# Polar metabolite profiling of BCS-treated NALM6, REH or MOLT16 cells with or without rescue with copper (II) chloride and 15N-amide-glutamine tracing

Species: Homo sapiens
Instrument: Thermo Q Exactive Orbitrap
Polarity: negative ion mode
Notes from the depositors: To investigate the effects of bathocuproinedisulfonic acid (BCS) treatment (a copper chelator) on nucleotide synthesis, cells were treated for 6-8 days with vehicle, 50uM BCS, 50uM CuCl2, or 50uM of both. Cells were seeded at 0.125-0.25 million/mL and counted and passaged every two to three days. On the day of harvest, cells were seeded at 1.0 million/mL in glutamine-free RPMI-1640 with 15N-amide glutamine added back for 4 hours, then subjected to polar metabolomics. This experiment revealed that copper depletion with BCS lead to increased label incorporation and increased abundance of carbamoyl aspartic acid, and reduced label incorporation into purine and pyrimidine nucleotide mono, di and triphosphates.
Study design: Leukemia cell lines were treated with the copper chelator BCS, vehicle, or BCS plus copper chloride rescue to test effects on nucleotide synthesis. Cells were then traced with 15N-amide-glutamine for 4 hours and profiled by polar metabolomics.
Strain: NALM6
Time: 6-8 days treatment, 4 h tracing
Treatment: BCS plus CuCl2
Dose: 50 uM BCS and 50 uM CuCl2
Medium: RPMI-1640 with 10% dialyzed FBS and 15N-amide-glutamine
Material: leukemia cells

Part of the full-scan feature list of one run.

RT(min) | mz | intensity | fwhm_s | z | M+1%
8.33 | 247.063 | 3.0e5 | 5 | - | -
8.33 | 181.073 | 2.9e5 | 15 | - | -
8.33 | 379.969 | 2.8e5 | 4 | - | -
8.33 | 416.947 | 2.4e5 | 4 | - | -
8.33 | 379.068 | 2.4e5 | 6 | - | -
8.33 | 242.177 | 2.4e5 | 3 | - | -
8.33 | 352.070 | 2.4e5 | 4 | - | -
8.33 | 247.027 | 2.3e5 | 5 | - | -
8.33 | 331.049 | 2.3e5 | 2 | - | -
8.33 | 245.972 | 2.2e5 | 3 | - | -
8.33 | 366.987 | 2.1e5 | 6 | - | -
8.33 | 185.113 | 1.8e5 | 6 | - | -
8.33 | 174.042 | 1.8e5 | 10 | - | -
8.33 | 351.055 | 1.7e5 | 4 | - | -
8.33 | 293.176 | 1.7e5 | 3 | - | -
8.33 | 273.073 | 1.7e5 | 5 | - | -
8.35 | 263.058 | 3.0e6 | 3 | 1 | 8
8.35 | 363.038 | 2.8e6 | 2 | - | -
8.35 | 313.024 | 2.2e6 | 2 | - | -
8.35 | 355.053 | 2.0e6 | 3 | 1 | 12
8.35 | 339.074 | 1.9e6 | 3 | - | -
8.35 | 369.014 | 1.8e6 | 3 | - | -
8.35 | 261.062 | 1.6e6 | 3 | - | -
8.35 | 353.054 | 1.0e6 | 2 | - | -
8.35 | 316.991 | 1.0e6 | 3 | - | -
8.35 | 487.041 | 8.8e5 | 3 | - | -
8.35 | 418.996 | 7.9e5 | 2 | - | -
8.35 | 362.042 | 7.3e5 | 2 | - | -
8.35 | 321.045 | 7.3e5 | 3 | - | -
8.35 | 382.966 | 7.1e5 | 3 | - | -
8.35 | 262.062 | 7.1e5 | 4 | - | -
8.35 | 380.986 | 6.4e5 | 2 | - | -
8.35 | 277.038 | 6.4e5 | 4 | 1 | 30
8.35 | 341.975 | 6.0e5 | 6 | - | -
8.35 | 365.054 | 5.6e5 | 3 | - | -
8.35 | 446.991 | 5.1e5 | 4 | - | -
8.35 | 295.013 | 4.8e5 | 3 | - | -
8.35 | 362.054 | 4.5e5 | 3 | - | -
8.35 | 323.062 | 3.9e5 | 3 | - | -
8.35 | 343.034 | 3.9e5 | 4 | - | -
8.35 | 449.075 | 3.8e5 | 4 | - | -
8.35 | 291.073 | 3.8e5 | 3 | - | -
8.35 | 371.029 | 3.7e5 | 6 | - | -
8.35 | 350.054 | 3.6e5 | 4 | - | -
8.35 | 277.057 | 3.5e5 | 3 | - | -
8.35 | 391.002 | 3.4e5 | 4 | - | -
8.35 | 305.033 | 3.3e5 | 6 | - | -
8.35 | 325.059 | 3.2e5 | 6 | - | -
8.35 | 259.046 | 3.2e5 | 3 | - | -
8.35 | 353.009 | 3.2e5 | 5 | - | -
8.35 | 664.119 | 3.0e5 | 5 | - | -
8.35 | 586.993 | 2.8e5 | 5 | - | -
8.35 | 352.058 | 2.8e5 | 5 | - | -
8.35 | 376.051 | 2.8e5 | 4 | - | -
8.35 | 249.026 | 2.2e5 | 6 | - | -
8.35 | 351.038 | 2.1e5 | 6 | - | -
8.35 | 239.004 | 2.1e5 | 6 | - | -
8.35 | 234.063 | 2.0e5 | 4 | - | -
8.35 | 350.043 | 1.9e5 | 3 | - | -
8.35 | 305.052 | 1.8e5 | 3 | - | -
8.35 | 348.056 | 1.8e5 | 5 | - | -
8.38 | 94.981 | 1.7e6 | 4 | - | -
8.38 | 135.074 | 5.1e5 | 4 | - | -
8.38 | 104.008 | 4.0e5 | 4 | - | -
8.40 | 105.020 | 1.0e6 | 4 | - | -
8.40 | 88.004 | 8.8e5 | 4 | - | -
8.40 | 80.965 | 7.8e5 | 4 | - | -
8.40 | 88.988 | 5.2e5 | 4 | - | -
8.40 | 118.016 | 2.3e5 | 6 | - | -
8.40 | 161.011 | 2.1e5 | 6 | - | -
8.40 | 83.025 | 1.8e5 | 6 | - | -
8.40 | 85.030 | 1.7e5 | 4 | - | -
8.47 | 394.939 | 1.7e5 | 6 | - | -
8.50 | 99.009 | 2.9e6 | 4 | - | -
8.50 | 226.997 | 2.7e6 | 3 | 1 | 10
8.50 | 281.052 | 2.5e6 | 3 | - | -
8.50 | 317.033 | 2.3e6 | 4 | - | -
8.50 | 289.038 | 2.2e6 | 4 | - | -
8.50 | 128.037 | 9.6e5 | 10 | - | -
8.50 | 355.052 | 6.7e5 | 4 | - | -
8.50 | 381.049 | 6.6e5 | 10 | - | -
8.50 | 362.054 | 6.0e5 | 5 | - | -
8.50 | 288.041 | 5.1e5 | 5 | - | -
8.50 | 316.036 | 4.8e5 | 4 | - | -
8.50 | 229.977 | 4.7e5 | 4 | - | -
8.50 | 353.054 | 4.7e5 | 7 | - | -
8.50 | 323.043 | 4.5e5 | 7 | - | -
8.50 | 336.058 | 4.3e5 | 4 | - | -
8.50 | 311.063 | 4.3e5 | 3 | - | -
8.50 | 305.016 | 3.9e5 | 4 | - | -
8.50 | 375.999 | 3.6e5 | 6 | - | -
8.50 | 321.047 | 3.5e5 | 4 | - | -
8.50 | 319.048 | 3.5e5 | 9 | - | -
8.50 | 262.057 | 3.2e5 | 6 | - | -
8.50 | 347.043 | 2.9e5 | 5 | - | -
8.50 | 378.049 | 2.7e5 | 5 | - | -
8.50 | 350.042 | 2.7e5 | 4 | - | -
8.50 | 319.031 | 2.6e5 | 3 | - | -
8.50 | 222.993 | 2.5e5 | 5 | - | -
8.50 | 382.064 | 2.2e5 | 4 | - | -
